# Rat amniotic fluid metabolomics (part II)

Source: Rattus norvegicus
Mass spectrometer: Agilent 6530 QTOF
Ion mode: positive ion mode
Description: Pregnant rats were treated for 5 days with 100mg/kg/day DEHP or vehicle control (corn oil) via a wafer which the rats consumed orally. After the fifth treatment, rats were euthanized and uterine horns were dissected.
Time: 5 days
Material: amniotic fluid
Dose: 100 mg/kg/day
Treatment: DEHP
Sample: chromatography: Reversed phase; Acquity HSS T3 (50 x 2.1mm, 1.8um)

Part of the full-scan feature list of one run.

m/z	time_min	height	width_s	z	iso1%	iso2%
562.302	22.08	1.2e4	2	2	51	-
571.302	22.08	1.1e4	4	2	59	-
559.299	22.08	9.9e3	3	2	51	-
647.441	22.08	9.7e3	3	1	46	-
293.646	22.08	8.2e3	4	-	-	-
843.964	22.08	7.0e3	3	2	75	-
289.632	22.08	6.9e3	4	-	-	-
441.779	22.08	6.8e3	6	-	-	-
299.133	22.08	6.7e3	3	-	-	-
831.964	22.08	6.0e3	3	2	84	-
856.969	22.08	4.0e3	3	2	94	-
540.412	22.08	3.6e3	4	-	-	-
830.961	22.08	3.5e3	2	-	-	-
327.203	22.08	3.1e3	3	-	-	-
869.473	22.08	2.9e3	3	-	-	-
586.303	22.08	2.7e3	3	-	-	-
819.966	22.08	2.4e3	2	-	-	-
605.791	22.08	2.3e3	4	2	116	-
743.081	22.08	2.1e3	2	-	-	-
863.951	22.08	2.0e3	2	-	-	-
313.632	22.08	2.0e3	5	-	-	-
846.976	22.09	1.0e4	3	2	95	-
556.441	22.09	7.2e3	5	1	37	-
583.297	22.09	6.3e3	4	-	-	-
584.297	22.09	6.1e3	3	2	57	-
570.797	22.09	5.4e3	2	-	-	-
838.479	22.09	5.3e3	3	-	-	-
561.969	22.09	5.1e3	4	-	-	-
569.634	22.09	5.1e3	3	3	79	-
842.957	22.09	4.3e3	3	2	80	-
582.787	22.09	2.9e3	3	-	-	-
577.328	22.09	2.6e3	3	-	-	-
652.290	22.09	2.4e3	5	-	-	-
801.958	22.10	9.1e3	4	2	94	-
582.294	22.10	8.2e3	6	-	-	-
825.452	22.10	4.3e3	2	-	-	-
312.635	22.10	4.0e3	3	-	-	-
583.437	22.10	2.9e3	5	-	-	-
555.623	22.10	2.5e3	3	3	107	-
587.298	22.10	2.5e3	5	-	-	-
855.452	22.10	2.2e3	3	-	-	-
804.931	22.11	8.0e3	3	2	83	-
500.277	22.11	6.4e3	4	1	27	-
792.934	22.11	6.4e3	3	2	82	-
258.624	22.11	6.3e3	4	2	33	-
278.615	22.11	3.5e3	3	-	-	-
269.246	22.11	3.4e3	4	-	-	-
600.468	22.11	3.3e3	6	1	44	-
817.438	22.11	3.1e3	2	-	-	-
601.269	22.11	3.0e3	4	-	-	-
816.440	22.11	1.9e3	3	-	-	-
533.270	22.12	1.1e4	3	2	71	-
62.060	22.12	6.9e3	4	-	-	-
479.189	22.12	5.3e3	4	-	-	-
521.769	22.12	5.0e3	2	-	-	-
789.958	22.12	4.1e3	4	2	95	-
442.281	22.12	3.7e3	7	2	53	-
600.463	22.12	2.8e3	6	1	50	-
780.932	22.12	2.6e3	3	2	100	-
549.783	22.12	2.6e3	3	-	-	-
235.206	22.12	2.4e3	4	-	-	-
997.629	22.12	2.4e3	3	-	-	-
283.263	22.13	9.4e3	7	-	-	-
309.238	22.13	8.9e3	3	-	-	-
649.451	22.13	8.6e3	5	1	36	-
550.294	22.13	6.3e3	4	-	-	-
419.278	22.13	4.4e3	5	1	36	-
240.103	22.13	4.2e3	5	-	-	-
311.199	22.13	3.3e3	4	-	-	-
432.758	22.13	3.2e3	3	2	52	-
538.288	22.13	2.7e3	4	-	-	-
535.306	22.13	2.6e3	5	-	-	-
598.265	22.13	2.5e3	5	-	-	-
377.175	22.13	2.4e3	3	-	-	-
487.324	22.13	2.2e3	5	-	-	-
800.935	22.13	2.2e3	2	-	-	-
515.312	22.13	8.5e3	3	2	45	-
297.148	22.13	5.7e3	4	2	31	-
417.779	22.13	4.5e3	3	-	-	-
581.299	22.13	4.4e3	2	-	-	-
592.330	22.13	4.3e3	3	-	-	-
624.287	22.13	4.0e3	4	-	-	-
269.645	22.13	3.2e3	3	-	-	-
527.810	22.13	3.2e3	3	-	-	-
516.308	22.13	3.0e3	3	-	-	-
372.527	22.13	2.6e3	2	-	-	-
618.260	22.13	2.5e3	7	-	-	-
189.620	22.13	2.4e3	7	-	-	-
433.776	22.13	1.9e3	3	-	-	-
463.304	22.14	8.8e3	4	1	39	-
467.244	22.14	5.5e3	3	-	-	-
309.624	22.14	5.5e3	4	-	-	-
276.634	22.14	5.3e3	4	-	-	-
586.310	22.14	4.9e3	5	-	-	-
275.633	22.14	4.0e3	4	-	-	-
693.476	22.14	2.8e3	5	-	-	-
296.152	22.14	2.4e3	3	-	-	-
169.104	22.14	2.3e3	4	-	-	-
396.216	22.14	2.2e3	5	-	-	-
476.281	22.14	2.0e3	3	-	-	-
